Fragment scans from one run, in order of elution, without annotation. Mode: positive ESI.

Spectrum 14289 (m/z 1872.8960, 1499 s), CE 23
vs (> 70 %): [202.0889]
s (30–70 %): [162.2606 163.5820 213.4808 395.1546 487.6973 529.5004 714.8584 801.7212 1788.6681]

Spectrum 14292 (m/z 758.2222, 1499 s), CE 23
vs (> 70 %): [299.0615]
s (30–70 %): [355.0699 359.0278 415.0368 429.0887 503.1083]
m (10–30 %): [149.0450 221.0847 225.0433 239.0942 281.0511 341.0185]
w (≤ 10 %): [167.0560 295.1035]

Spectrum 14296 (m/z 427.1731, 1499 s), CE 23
vs (> 70 %): [427.1729]
m (10–30 %): [128.0816 155.9463 224.2861]

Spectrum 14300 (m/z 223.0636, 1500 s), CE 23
vs (> 70 %): [223.0638]
m (10–30 %): [66.0354 75.9717 76.0533 202.0657]

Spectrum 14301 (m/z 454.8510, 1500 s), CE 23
vs (> 70 %): [57.2245 70.3657 83.3925 88.9611 107.9348 166.8533 199.4980 279.4293]
s (30–70 %): [130.7640]

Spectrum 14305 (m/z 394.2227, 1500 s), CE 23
vs (> 70 %): [52.7102 59.4894 59.6126 67.6099 71.3459 78.3748 92.4734 99.4765 135.6597 142.3441 296.8416 302.1171]

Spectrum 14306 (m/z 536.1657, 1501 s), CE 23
vs (> 70 %): [299.0619]
s (30–70 %): [281.0507 415.0360]
m (10–30 %): [89.9177 239.1863 265.2851 282.0585 398.0854]

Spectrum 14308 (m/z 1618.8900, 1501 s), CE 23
vs (> 70 %): [153.5746 165.9781 283.2094 309.6601 345.3662 484.9827 897.2430 1060.9878 1294.6770 1392.6794]

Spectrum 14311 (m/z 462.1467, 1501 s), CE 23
vs (> 70 %): [202.0891]
s (30–70 %): [79.1063 105.9507 292.9380 453.4766]

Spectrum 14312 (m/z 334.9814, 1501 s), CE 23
vs (> 70 %): [202.0657 205.0231]
s (30–70 %): [54.0523 172.1658 202.9371 253.0717]

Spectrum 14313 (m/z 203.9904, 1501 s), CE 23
vs (> 70 %): [203.9905]
m (10–30 %): [81.0729 81.0897 115.8653]

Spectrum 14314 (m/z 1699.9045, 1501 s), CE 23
vs (> 70 %): [155.3780 160.3461 162.1543 265.1781 386.0582 388.8002 577.5771 660.6521 934.3199 1228.7350 1610.6217 1694.4669]

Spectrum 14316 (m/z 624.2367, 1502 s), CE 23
vs (> 70 %): [202.0891 239.0951]
s (30–70 %): [69.9767 123.0219]

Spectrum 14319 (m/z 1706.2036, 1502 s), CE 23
vs (> 70 %): [202.0889]
s (30–70 %): [183.0066 220.2879 259.3087 425.0783 1099.3938 1410.0022 1442.4305]

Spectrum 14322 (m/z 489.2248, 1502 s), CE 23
vs (> 70 %): [489.2243]
w (≤ 10 %): [55.9278 66.9325 68.0466 74.0085 200.8341]

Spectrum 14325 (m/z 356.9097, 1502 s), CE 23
vs (> 70 %): [111.1115 129.1352 155.1281 222.1675 245.0015 287.0084]

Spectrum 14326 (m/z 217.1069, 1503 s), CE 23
vs (> 70 %): [217.1083]
s (30–70 %): [155.0706]
m (10–30 %): [132.8779]

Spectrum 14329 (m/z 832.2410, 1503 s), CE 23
vs (> 70 %): [355.0699]
m (10–30 %): [202.0889 239.0954 281.0516 299.0620 415.0377 429.0908]
w (≤ 10 %): [104.0662 221.0841 253.0596 280.1637 452.6531 503.1064]

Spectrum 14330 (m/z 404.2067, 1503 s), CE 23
vs (> 70 %): [60.8968 70.9333 97.9042 110.0533 134.9135 172.9427 209.7554 215.1610 220.1671 333.2029]

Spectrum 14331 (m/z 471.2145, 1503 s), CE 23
vs (> 70 %): [471.2122]
m (10–30 %): [54.8989 224.7873 231.2166 234.1936 348.1986]

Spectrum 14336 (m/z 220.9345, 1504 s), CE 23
vs (> 70 %): [90.9767]
m (10–30 %): [71.8093 83.2912 88.2754 97.3708 98.3712 98.3753 111.4523 133.6551 143.3397 177.3943]

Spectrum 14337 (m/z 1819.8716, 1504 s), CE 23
vs (> 70 %): [202.0658 1817.8154]
s (30–70 %): [245.2559 348.0263 359.0914 394.7887 499.4665 615.0483 812.0211 824.8965 908.3232 1461.7915 1494.8221 1758.3529]

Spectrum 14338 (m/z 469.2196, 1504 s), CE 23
vs (> 70 %): [469.2197]
s (30–70 %): [57.2840 98.1429]
m (10–30 %): [50.3945 53.2762 56.1178 59.2985 80.3667 114.1583 172.5030 252.5971 274.3541 331.1881 441.3847]

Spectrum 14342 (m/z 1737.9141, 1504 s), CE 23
vs (> 70 %): [202.0658 843.0626]
s (30–70 %): [174.7839 420.8286 668.1219 674.2024 737.2295 871.3344 871.9719 942.9085]

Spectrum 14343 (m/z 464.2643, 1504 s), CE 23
vs (> 70 %): [63.4733 64.6247 95.2828 98.7400 145.9150 233.1403 462.3956]

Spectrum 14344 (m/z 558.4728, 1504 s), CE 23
vs (> 70 %): [81.9876 94.9610 132.0205 154.9153 178.2097 482.0225 496.2283]

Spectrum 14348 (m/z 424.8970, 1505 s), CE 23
vs (> 70 %): [202.0657 336.0494]
s (30–70 %): [97.0406 99.0697]

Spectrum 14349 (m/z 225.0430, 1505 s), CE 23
vs (> 70 %): [225.1961]
s (30–70 %): [224.9780 225.0433]
m (10–30 %): [225.1114]

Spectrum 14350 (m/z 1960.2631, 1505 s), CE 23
vs (> 70 %): [280.5802 280.6874 539.7335 698.6372 1357.8113 1494.7452 1544.2788]

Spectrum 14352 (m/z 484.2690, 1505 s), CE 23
vs (> 70 %): [484.2762]
s (30–70 %): [57.9381 70.0039 84.9049 158.9788 238.1597 317.0677 439.7422]

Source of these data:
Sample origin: Homo sapiens
Mass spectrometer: Thermo Orbitrap Exploris 240
Sample: time: 48 hours post infection; strain: HFF-hTERT fibroblasts; material: cultured fibroblast cells; treatment: mock infection; chromatography: Reversed phase; Phenomenex Kinetex C18 (100 x 2.1mm,2.6um); sample source: Primary human fibroblast cells (HFF)
Dataset: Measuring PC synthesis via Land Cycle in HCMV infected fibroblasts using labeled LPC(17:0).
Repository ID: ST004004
